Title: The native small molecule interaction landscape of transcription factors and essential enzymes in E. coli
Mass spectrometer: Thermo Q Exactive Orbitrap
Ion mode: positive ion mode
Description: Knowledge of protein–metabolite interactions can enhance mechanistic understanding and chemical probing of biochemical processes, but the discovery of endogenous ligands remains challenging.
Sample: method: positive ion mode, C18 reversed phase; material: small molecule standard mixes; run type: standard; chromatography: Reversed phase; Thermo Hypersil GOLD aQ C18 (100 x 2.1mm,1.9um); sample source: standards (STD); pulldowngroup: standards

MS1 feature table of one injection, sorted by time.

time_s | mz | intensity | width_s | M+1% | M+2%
194 | 239.000 | 4.9e4 | 4 | - | -
194 | 257.117 | 4.6e4 | 4 | - | -
194 | 272.128 | 4.4e4 | 4 | - | -
194 | 218.191 | 3.1e4 | 6 | - | -
194 | 226.086 | 3.0e4 | 6 | - | -
194 | 203.128 | 2.5e4 | 6 | - | -
194 | 227.050 | 2.3e4 | 4 | - | -
194 | 333.131 | 2.3e4 | 6 | - | -
194 | 241.065 | 2.3e4 | 9 | - | -
194 | 163.061 | 2.2e4 | 14 | - | -
194 | 275.128 | 2.1e4 | 4 | - | -
194 | 393.064 | 1.9e4 | 6 | - | -
194 | 285.134 | 1.8e4 | 17 | - | -
195 | 311.110 | 1.1e5 | 10 | 19 | -
195 | 215.092 | 8.1e4 | 13 | - | -
195 | 340.176 | 7.7e4 | 6 | - | -
195 | 270.113 | 6.9e4 | 7 | - | -
195 | 179.034 | 3.8e4 | 9 | - | -
195 | 271.118 | 3.2e4 | 10 | - | -
195 | 289.128 | 3.1e4 | 10 | - | -
195 | 349.165 | 2.9e4 | 9 | - | -
195 | 370.202 | 2.5e4 | 4 | - | -
195 | 169.050 | 2.1e4 | 11 | - | -
195 | 297.147 | 1.8e4 | 15 | - | -
195 | 330.127 | 1.7e4 | 8 | - | -
196 | 277.060 | 2.0e5 | 6 | - | -
196 | 264.993 | 1.7e5 | 6 | - | -
196 | 315.092 | 1.0e5 | 6 | - | -
196 | 353.036 | 9.8e4 | 6 | - | -
196 | 237.071 | 8.8e4 | 6 | - | -
196 | 368.165 | 7.1e4 | 4 | - | -
196 | 260.053 | 6.5e4 | 6 | - | -
196 | 320.056 | 5.0e4 | 7 | - | -
196 | 281.066 | 4.8e4 | 9 | - | -
196 | 266.990 | 4.8e4 | 4 | - | -
196 | 447.093 | 4.2e4 | 9 | - | -
196 | 345.106 | 3.5e4 | 13 | 40 | -
196 | 349.090 | 3.3e4 | 8 | - | -
196 | 289.073 | 3.2e4 | 4 | - | -
196 | 218.959 | 3.1e4 | 4 | - | -
196 | 344.135 | 2.9e4 | 8 | - | -
196 | 295.033 | 2.9e4 | 4 | - | -
196 | 364.249 | 2.8e4 | 7 | - | -
196 | 288.066 | 2.5e4 | 12 | - | -
196 | 215.128 | 2.0e4 | 30 | - | -
196 | 241.002 | 1.9e4 | 7 | - | -
197 | 203.092 | 2.2e5 | 11 | 11 | -
197 | 274.024 | 1.8e5 | 6 | - | -
197 | 431.100 | 1.8e5 | 6 | 21 | -
197 | 302.175 | 1.5e5 | 8 | 23 | -
197 | 279.017 | 1.2e5 | 6 | - | -
197 | 263.071 | 1.1e5 | 6 | - | -
197 | 246.990 | 8.2e4 | 6 | - | -
197 | 202.108 | 7.4e4 | 11 | - | -
197 | 327.107 | 6.6e4 | 18 | - | -
197 | 277.087 | 6.5e4 | 34 | - | -
197 | 261.082 | 6.0e4 | 8 | - | -
197 | 283.129 | 5.3e4 | 19 | - | -
197 | 241.126 | 5.0e4 | 10 | - | -
197 | 279.082 | 5.0e4 | 7 | - | -
197 | 153.128 | 4.9e4 | 9 | - | -
197 | 228.980 | 4.7e4 | 13 | - | -
197 | 288.030 | 4.6e4 | 7 | - | -
197 | 467.802 | 4.6e4 | 137 | - | -
197 | 491.210 | 4.2e4 | 7 | - | -
197 | 392.328 | 3.3e4 | 64 | - | -
197 | 220.118 | 3.1e4 | 12 | - | -
197 | 401.126 | 2.8e4 | 6 | - | -
197 | 259.082 | 2.8e4 | 4 | - | -
197 | 378.170 | 2.8e4 | 10 | - | -
197 | 328.239 | 2.5e4 | 95 | - | -
197 | 285.079 | 2.5e4 | 6 | - | -
197 | 162.128 | 2.2e4 | 7 | - | -
197 | 243.159 | 2.2e4 | 16 | - | -
197 | 305.081 | 2.2e4 | 20 | - | -
197 | 232.975 | 2.0e4 | 7 | - | -
197 | 332.186 | 2.0e4 | 7 | - | -
197 | 305.137 | 1.8e4 | 6 | - | -
197 | 301.076 | 1.6e4 | 8 | - | -
198 | 303.017 | 2.5e5 | 13 | 12 | 9
198 | 161.081 | 8.5e4 | 12 | - | -
198 | 331.116 | 7.9e4 | 5 | - | -
198 | 287.044 | 4.8e4 | 13 | - | -
198 | 181.134 | 3.7e4 | 4 | - | -
198 | 348.051 | 3.2e4 | 11 | - | -
198 | 632.323 | 2.5e4 | 4 | - | -
198 | 292.988 | 2.5e4 | 35 | - | -
198 | 391.049 | 2.1e4 | 8 | - | -
198 | 249.055 | 2.0e4 | 18 | - | -
198 | 177.055 | 2.0e4 | 61 | - | -
198 | 499.828 | 1.9e4 | 61 | - | -
198 | 301.021 | 1.6e4 | 12 | - | -
199 | 276.196 | 1.1e5 | 4 | - | -
199 | 224.141 | 6.6e4 | 7 | - | -
199 | 355.084 | 6.2e4 | 4 | - | -
199 | 335.025 | 6.2e4 | 14 | - | -
199 | 319.071 | 2.5e4 | 8 | - | -
199 | 307.048 | 2.4e4 | 9 | - | -
199 | 301.143 | 2.0e4 | 17 | - | -
200 | 298.144 | 2.5e5 | 4 | 24 | -
200 | 322.150 | 2.2e5 | 9 | 13 | -
200 | 334.186 | 5.0e4 | 12 | - | -
200 | 263.126 | 3.5e4 | 4 | - | -
200 | 243.123 | 2.9e4 | 17 | - | -
200 | 359.170 | 2.1e4 | 10 | - | -
200 | 248.212 | 1.9e4 | 8 | - | -
200 | 287.128 | 1.8e4 | 9 | - | -
200 | 185.057 | 1.6e4 | 45 | - | -
200 | 380.328 | 1.6e4 | 42 | - | -
201 | 247.131 | 1.8e5 | 7 | 15 | -
201 | 165.128 | 1.5e5 | 6 | - | -
201 | 189.128 | 1.1e5 | 7 | - | -
201 | 306.134 | 9.4e4 | 6 | - | -
201 | 315.123 | 9.0e4 | 6 | - | -
201 | 383.147 | 8.1e4 | 6 | - | -
201 | 325.074 | 7.3e4 | 7 | - | -
201 | 287.113 | 5.4e4 | 9 | - | -
201 | 469.278 | 4.8e4 | 4 | - | -
201 | 248.988 | 4.3e4 | 4 | - | -
201 | 357.116 | 3.5e4 | 9 | - | -
201 | 289.037 | 3.1e4 | 14 | - | -
201 | 404.174 | 3.0e4 | 9 | - | -
201 | 317.124 | 2.9e4 | 7 | - | -
201 | 352.161 | 2.4e4 | 6 | - | -
201 | 242.175 | 1.9e4 | 7 | - | -
201 | 324.254 | 1.7e4 | 6 | - | -
203 | 481.401 | 2.5e5 | 7 | 30 | -
203 | 371.132 | 1.7e5 | 6 | 15 | -
203 | 285.097 | 1.7e5 | 6 | - | -
203 | 310.181 | 1.6e5 | 8 | - | -
203 | 331.139 | 1.5e5 | 9 | 17 | -
203 | 353.121 | 8.6e4 | 6 | - | -
203 | 313.129 | 7.2e4 | 6 | - | -
203 | 464.374 | 6.4e4 | 8 | 29 | -
203 | 476.244 | 6.3e4 | 6 | 33 | -
203 | 431.064 | 4.6e4 | 3 | - | -
203 | 185.118 | 3.8e4 | 9 | - | -
203 | 233.081 | 3.6e4 | 14 | - | -
203 | 380.244 | 3.3e4 | 12 | - | -
203 | 211.061 | 2.2e4 | 4 | - | -
203 | 199.133 | 1.7e4 | 18 | - | -
203 | 309.936 | 1.5e4 | 57 | - | -
204 | 307.063 | 2.3e5 | 6 | - | -
204 | 223.006 | 1.1e5 | 6 | - | -
204 | 151.076 | 1.1e5 | 6 | - | -
204 | 251.000 | 1.1e5 | 6 | - | -
204 | 313.105 | 9.8e4 | 6 | - | -
204 | 372.217 | 7.7e4 | 6 | - | -
204 | 273.112 | 6.8e4 | 12 | - | -
204 | 280.206 | 6.4e4 | 8 | 26 | -
204 | 245.118 | 4.6e4 | 9 | - | -
204 | 200.079 | 3.0e4 | 12 | - | -
204 | 198.149 | 2.2e4 | 4 | - | -
204 | 157.065 | 2.1e4 | 10 | - | -
204 | 227.092 | 2.1e4 | 9 | - | -
204 | 171.081 | 2.0e4 | 9 | - | -
205 | 225.149 | 2.6e5 | 8 | 13 | -
205 | 245.081 | 2.2e4 | 17 | - | -
205 | 217.086 | 1.6e4 | 10 | - | -
205 | 251.976 | 1.5e4 | 53 | - | -
205 | 161.133 | 1.5e4 | 8 | - | -
206 | 211.094 | 2.1e5 | 8 | - | -
206 | 318.207 | 1.5e5 | 6 | - | -
206 | 284.962 | 1.2e5 | 4 | - | -
206 | 286.959 | 1.1e5 | 6 | - | -
206 | 325.129 | 5.7e4 | 6 | - | -
206 | 413.143 | 5.5e4 | 7 | - | -
206 | 200.165 | 4.7e4 | 6 | - | -
206 | 299.112 | 4.2e4 | 12 | - | -
206 | 373.150 | 4.1e4 | 7 | - | -
206 | 175.076 | 2.3e4 | 19 | - | -
206 | 321.046 | 2.0e4 | 6 | - | -
207 | 392.186 | 1.6e5 | 7 | 26 | -
207 | 235.006 | 5.7e4 | 6 | - | -
207 | 191.107 | 4.0e4 | 23 | - | -
207 | 213.113 | 3.3e4 | 20 | - | -
207 | 334.238 | 2.7e4 | 12 | - | -
207 | 303.084 | 2.6e4 | 10 | - | -
207 | 195.102 | 2.6e4 | 15 | - | -
207 | 489.807 | 1.6e4 | 7 | - | -
208 | 181.123 | 2.0e5 | 6 | 11 | -
208 | 255.159 | 7.4e4 | 7 | - | -
208 | 193.121 | 6.6e4 | 7 | - | -
208 | 227.070 | 3.0e4 | 18 | - | -
208 | 309.227 | 2.9e4 | 6 | - | -
208 | 261.112 | 2.8e4 | 9 | - | -
208 | 262.108 | 2.4e4 | 10 | - | -
208 | 327.180 | 1.6e4 | 10 | - | -
209 | 368.223 | 2.2e5 | 6 | 26 | -
209 | 286.108 | 1.8e5 | 4 | - | -
209 | 289.074 | 1.6e5 | 6 | - | -
209 | 233.118 | 9.9e4 | 9 | - | -
209 | 273.102 | 7.1e4 | 4 | - | -
209 | 267.035 | 6.6e4 | 4 | - | -
209 | 252.066 | 5.9e4 | 4 | - | -
209 | 237.092 | 4.7e4 | 4 | - | -
209 | 219.052 | 4.2e4 | 4 | - | -
209 | 359.151 | 3.7e4 | 6 | - | -
209 | 312.160 | 2.9e4 | 4 | - | -
209 | 215.165 | 1.8e4 | 11 | - | -
209 | 257.118 | 1.8e4 | 10 | - | -
209 | 247.097 | 1.5e4 | 9 | - | -
210 | 323.199 | 2.2e5 | 3 | - | -
210 | 219.102 | 2.1e5 | 8 | 17 | -
210 | 321.115 | 1.8e5 | 4 | 19 | -
210 | 301.217 | 1.6e5 | 3 | - | -
210 | 283.063 | 1.5e5 | 6 | - | -
210 | 234.055 | 1.3e5 | 4 | - | -
210 | 208.990 | 1.2e5 | 6 | - | -
210 | 203.037 | 1.1e5 | 4 | - | -
210 | 209.097 | 1.0e5 | 4 | - | -
210 | 249.042 | 9.5e4 | 6 | - | -
210 | 243.117 | 9.3e4 | 3 | - | -
210 | 249.025 | 8.7e4 | 4 | - | -
210 | 324.066 | 8.0e4 | 4 | - | -
210 | 298.106 | 7.1e4 | 7 | - | -
210 | 411.127 | 6.8e4 | 7 | - | -
210 | 219.081 | 6.8e4 | 4 | - | -
210 | 237.097 | 6.5e4 | 4 | - | -
210 | 157.120 | 6.2e4 | 7 | - | -
210 | 291.108 | 6.1e4 | 4 | - | -
210 | 180.995 | 6.1e4 | 4 | - | -
210 | 235.027 | 5.2e4 | 6 | - | -
210 | 296.071 | 5.2e4 | 4 | - | -
210 | 191.059 | 5.2e4 | 4 | - | -
210 | 273.043 | 5.0e4 | 6 | - | -
210 | 374.175 | 4.8e4 | 8 | 41 | -
210 | 278.061 | 4.7e4 | 4 | - | -
210 | 223.112 | 4.7e4 | 4 | - | -
210 | 175.131 | 4.5e4 | 4 | - | -
210 | 399.129 | 4.3e4 | 3 | - | -
210 | 207.032 | 4.1e4 | 8 | - | -
210 | 267.091 | 3.9e4 | 6 | - | -
210 | 220.051 | 3.7e4 | 8 | - | -
210 | 305.105 | 3.6e4 | 4 | - | -
210 | 288.175 | 3.5e4 | 12 | - | -
210 | 369.191 | 3.3e4 | 8 | - | -
210 | 289.106 | 3.3e4 | 8 | - | -
210 | 334.952 | 3.2e4 | 4 | - | -
210 | 225.043 | 2.9e4 | 8 | - | -
210 | 358.180 | 2.9e4 | 4 | - | -
210 | 316.176 | 2.9e4 | 6 | - | -
210 | 220.040 | 2.8e4 | 4 | - | -
210 | 301.155 | 2.2e4 | 6 | - | -
210 | 353.158 | 2.0e4 | 19 | - | -
210 | 281.102 | 1.8e4 | 11 | - | -
210 | 376.048 | 1.8e4 | 6 | - | -
210 | 327.008 | 1.7e4 | 15 | - | -
211 | 314.190 | 2.6e5 | 5 | 21 | 30
211 | 270.149 | 2.2e5 | 4 | - | -
211 | 318.134 | 1.4e5 | 8 | 20 | -
211 | 282.055 | 8.2e4 | 4 | - | -
211 | 346.238 | 6.8e4 | 7 | - | -
211 | 276.196 | 5.7e4 | 5 | - | -
211 | 226.952 | 4.0e4 | 20 | - | -
211 | 287.056 | 3.7e4 | 8 | - | -
211 | 208.134 | 3.1e4 | 6 | - | -
211 | 297.097 | 2.9e4 | 9 | - | -
211 | 325.092 | 2.4e4 | 4 | - | -
211 | 303.122 | 2.3e4 | 4 | - | -
211 | 265.107 | 2.1e4 | 46 | - | -
213 | 163.075 | 1.2e5 | 6 | - | -
213 | 376.191 | 1.1e5 | 5 | 28 | -
213 | 348.144 | 7.7e4 | 4 | - | -
213 | 310.165 | 7.3e4 | 9 | 29 | -
213 | 227.128 | 7.1e4 | 18 | - | -
213 | 315.179 | 2.3e4 | 4 | - | -
214 | 203.107 | 2.6e5 | 5 | 14 | -
214 | 343.154 | 1.9e5 | 9 | 23 | -
214 | 397.147 | 1.4e5 | 4 | - | -
214 | 329.123 | 6.4e4 | 5 | - | -
214 | 212.107 | 5.6e4 | 4 | - | -
214 | 326.152 | 5.1e4 | 4 | - | -
214 | 357.155 | 4.9e4 | 5 | - | -
214 | 286.120 | 4.9e4 | 5 | - | -
214 | 311.112 | 4.5e4 | 4 | - | -
214 | 512.265 | 4.0e4 | 5 | - | -
214 | 188.083 | 3.9e4 | 5 | - | -
214 | 276.910 | 1.8e4 | 5 | - | -
215 | 325.144 | 1.8e5 | 8 | - | -
215 | 394.181 | 1.3e5 | 4 | - | -
215 | 267.120 | 1.3e5 | 9 | - | -
215 | 367.152 | 1.1e5 | 5 | - | -
215 | 359.185 | 9.7e4 | 5 | - | -
215 | 445.095 | 8.1e4 | 5 | - | -
215 | 287.128 | 4.1e4 | 17 | - | -
215 | 399.178 | 3.2e4 | 4 | - | -
215 | 211.096 | 1.8e4 | 4 | - | -
215 | 231.102 | 1.8e4 | 12 | - | -
215 | 321.169 | 1.7e4 | 13 | - | -
216 | 254.118 | 1.8e5 | 5 | - | -
216 | 213.110 | 1.8e5 | 5 | - | -
216 | 239.107 | 1.7e5 | 4 | - | -
216 | 197.096 | 1.6e5 | 4 | - | -
216 | 262.141 | 1.5e5 | 4 | - | -
216 | 267.202 | 1.5e5 | 4 | - | -
216 | 388.066 | 1.4e5 | 4 | 18 | -
216 | 282.130 | 1.4e5 | 4 | 21 | -
216 | 277.107 | 1.1e5 | 5 | - | -
216 | 356.058 | 9.4e4 | 4 | - | -
216 | 173.961 | 9.3e4 | 6 | - | -
216 | 340.086 | 8.8e4 | 4 | - | -
216 | 294.089 | 8.3e4 | 4 | - | -
216 | 261.024 | 8.2e4 | 5 | - | -
216 | 161.060 | 8.2e4 | 9 | - | -
216 | 351.056 | 7.1e4 | 4 | - | -
216 | 301.191 | 5.9e4 | 4 | - | -
216 | 346.029 | 5.3e4 | 5 | - | -
216 | 345.022 | 4.4e4 | 5 | - | -
216 | 272.129 | 4.3e4 | 6 | - | -
216 | 175.115 | 4.0e4 | 5 | - | -
216 | 270.113 | 4.0e4 | 5 | - | -
216 | 471.796 | 3.9e4 | 57 | - | -
216 | 341.071 | 3.3e4 | 4 | - | -
216 | 279.034 | 3.3e4 | 4 | - | -
216 | 332.070 | 2.4e4 | 9 | - | -
216 | 347.147 | 1.9e4 | 9 | - | -
216 | 418.189 | 1.9e4 | 5 | - | -
216 | 367.211 | 1.5e4 | 9 | - | -
217 | 374.160 | 2.6e5 | 5 | 29 | -
217 | 160.990 | 2.8e4 | 66 | - | -
217 | 269.116 | 2.5e4 | 7 | - | -
217 | 341.140 | 2.2e4 | 17 | - | -
217 | 327.121 | 2.0e4 | 6 | - | -
217 | 202.873 | 1.9e4 | 6 | - | -
217 | 250.125 | 1.8e4 | 56 | - | -
217 | 353.195 | 1.7e4 | 6 | - | -
218 | 398.160 | 2.2e5 | 5 | 35 | -
218 | 253.016 | 1.8e5 | 5 | - | -
218 | 252.008 | 1.6e5 | 5 | - | -
218 | 227.086 | 1.4e5 | 4 | - | -
218 | 312.066 | 1.3e5 | 10 | - | -
218 | 261.034 | 1.1e5 | 10 | - | -
218 | 269.068 | 1.0e5 | 10 | - | -
218 | 152.083 | 9.8e4 | 5 | - | -
218 | 177.146 | 9.4e4 | 10 | - | -
218 | 272.143 | 9.2e4 | 9 | 19 | -
218 | 270.066 | 7.6e4 | 10 | - | -
218 | 287.107 | 7.2e4 | 10 | - | -
218 | 266.060 | 6.9e4 | 4 | - | -
218 | 239.113 | 6.5e4 | 9 | - | -
218 | 194.974 | 5.9e4 | 4 | - | -
218 | 158.027 | 4.5e4 | 6 | - | -
218 | 255.081 | 4.4e4 | 4 | - | -
218 | 212.013 | 4.2e4 | 4 | - | -
218 | 197.039 | 3.7e4 | 4 | - | -
218 | 340.139 | 3.1e4 | 8 | - | -
218 | 263.031 | 3.1e4 | 8 | - | -
218 | 259.112 | 3.0e4 | 7 | - | -
218 | 236.072 | 2.8e4 | 4 | - | -
218 | 274.061 | 2.4e4 | 8 | - | -
218 | 305.102 | 1.8e4 | 4 | - | -
218 | 453.785 | 1.8e4 | 11 | - | -
218 | 305.246 | 1.8e4 | 39 | - | -
218 | 344.228 | 1.5e4 | 68 | - | -
219 | 245.202 | 2.1e5 | 5 | 16 | -
219 | 191.143 | 1.9e5 | 7 | - | -
219 | 218.118 | 1.9e5 | 8 | 13 | -
219 | 223.133 | 1.6e5 | 8 | 10 | -
219 | 275.058 | 8.3e4 | 10 | - | -
219 | 224.141 | 6.2e4 | 4 | - | -
219 | 305.175 | 5.8e4 | 6 | - | -
219 | 263.126 | 5.3e4 | 6 | - | -
219 | 258.170 | 4.4e4 | 4 | - | -
219 | 394.207 | 3.3e4 | 11 | - | -
219 | 367.137 | 2.8e4 | 18 | - | -
219 | 318.280 | 2.5e4 | 14 | - | -
219 | 391.260 | 2.5e4 | 4 | - | -
219 | 173.133 | 2.4e4 | 19 | - | -
219 | 200.107 | 1.8e4 | 7 | - | -
219 | 365.159 | 1.5e4 | 4 | - | -
219 | 425.216 | 1.5e4 | 7 | - | -
220 | 153.091 | 2.7e5 | 7 | 12 | -
220 | 348.181 | 7.4e4 | 5 | - | -
220 | 231.136 | 5.9e4 | 5 | - | -
220 | 327.178 | 5.5e4 | 10 | - | -
220 | 439.806 | 3.4e4 | 45 | - | -
220 | 190.232 | 2.7e4 | 7 | - | -
221 | 221.115 | 2.3e5 | 4 | - | -
221 | 390.064 | 1.5e5 | 9 | 21 | -
221 | 335.197 | 1.3e5 | 9 | 27 | -
221 | 169.122 | 7.7e4 | 21 | - | -
221 | 299.058 | 7.3e4 | 4 | - | -
221 | 199.133 | 4.7e4 | 17 | - | -
221 | 212.165 | 4.6e4 | 6 | - | -
221 | 271.116 | 4.6e4 | 7 | - | -
221 | 327.144 | 2.5e4 | 14 | - | -
221 | 363.228 | 2.4e4 | 5 | - | -
221 | 257.101 | 2.2e4 | 8 | - | -
221 | 361.176 | 2.0e4 | 6 | - | -
222 | 330.132 | 2.1e5 | 6 | - | -
222 | 378.192 | 7.7e4 | 10 | - | -
222 | 217.084 | 6.0e4 | 7 | - | -
222 | 425.827 | 5.3e4 | 64 | - | -
222 | 295.027 | 4.5e4 | 4 | - | -
222 | 321.181 | 4.2e4 | 8 | - | -
222 | 328.095 | 2.2e4 | 6 | - | -
222 | 252.175 | 2.0e4 | 6 | - | -
223 | 253.052 | 1.6e5 | 10 | - | -
223 | 338.197 | 1.5e5 | 5 | - | -
